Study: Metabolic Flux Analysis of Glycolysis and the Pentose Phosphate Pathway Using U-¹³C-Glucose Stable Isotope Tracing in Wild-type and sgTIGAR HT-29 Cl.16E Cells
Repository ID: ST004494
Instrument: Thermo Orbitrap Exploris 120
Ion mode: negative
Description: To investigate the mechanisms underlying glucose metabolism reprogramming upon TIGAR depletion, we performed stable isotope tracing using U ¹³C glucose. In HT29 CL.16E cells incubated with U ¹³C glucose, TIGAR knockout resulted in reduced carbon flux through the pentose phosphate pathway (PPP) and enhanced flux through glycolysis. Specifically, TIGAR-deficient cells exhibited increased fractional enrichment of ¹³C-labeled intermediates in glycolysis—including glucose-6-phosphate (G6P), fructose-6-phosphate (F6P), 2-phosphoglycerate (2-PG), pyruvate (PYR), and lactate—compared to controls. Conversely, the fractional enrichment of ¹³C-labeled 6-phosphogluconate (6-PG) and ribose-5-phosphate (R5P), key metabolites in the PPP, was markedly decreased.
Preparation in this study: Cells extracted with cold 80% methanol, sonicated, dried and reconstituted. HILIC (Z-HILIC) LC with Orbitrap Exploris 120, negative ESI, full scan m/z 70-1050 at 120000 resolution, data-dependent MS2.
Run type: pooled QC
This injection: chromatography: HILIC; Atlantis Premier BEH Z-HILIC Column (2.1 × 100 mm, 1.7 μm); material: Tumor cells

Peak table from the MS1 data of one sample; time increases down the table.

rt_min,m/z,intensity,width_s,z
6.02,112.052,7.6e5,8,1
6.02,122.985,6.2e5,3,-
6.02,72.993,4.7e5,4,-
6.02,201.071,4.4e5,4,-
6.02,728.171,3.1e5,6,-
6.02,147.030,2.7e5,10,-
6.02,996.325,2.5e5,4,1
6.02,425.146,2.5e5,4,-
6.02,731.257,1.9e5,4,-
6.02,75.009,1.4e5,10,-
6.02,93.021,9.6e5,2,-
6.02,630.194,9.6e5,6,1
6.02,87.009,4.6e5,11,-
6.02,145.027,3.5e5,2,-
6.02,668.149,2.7e5,7,-
6.02,146.035,2.2e5,2,-
6.02,835.241,1.6e5,6,-
6.02,102.056,1.4e5,8,-
6.02,447.128,1.3e5,6,-
6.02,109.016,1.2e5,2,-
6.03,246.073,8.3e5,3,1
6.03,690.215,2.4e5,5,-
6.03,195.051,2.0e5,10,-
6.03,895.262,1.5e5,6,1
6.04,175.036,1.1e6,3,-
6.04,88.040,9.4e5,7,-
6.04,480.982,4.7e5,4,-
6.04,319.044,3.6e5,3,-
6.04,118.051,2.3e5,9,-
6.04,562.973,1.9e5,4,-
6.04,118.999,1.4e5,7,-
6.05,529.131,5.0e5,8,-
6.05,72.993,4.2e5,7,-
6.05,712.197,4.1e5,7,-
6.06,545.105,2.9e5,8,1
6.06,246.020,1.4e5,7,-
6.06,279.035,1.2e5,10,-
6.06,84.991,4.1e5,2,-
6.06,145.027,2.9e5,2,-
6.06,135.042,2.4e5,4,-
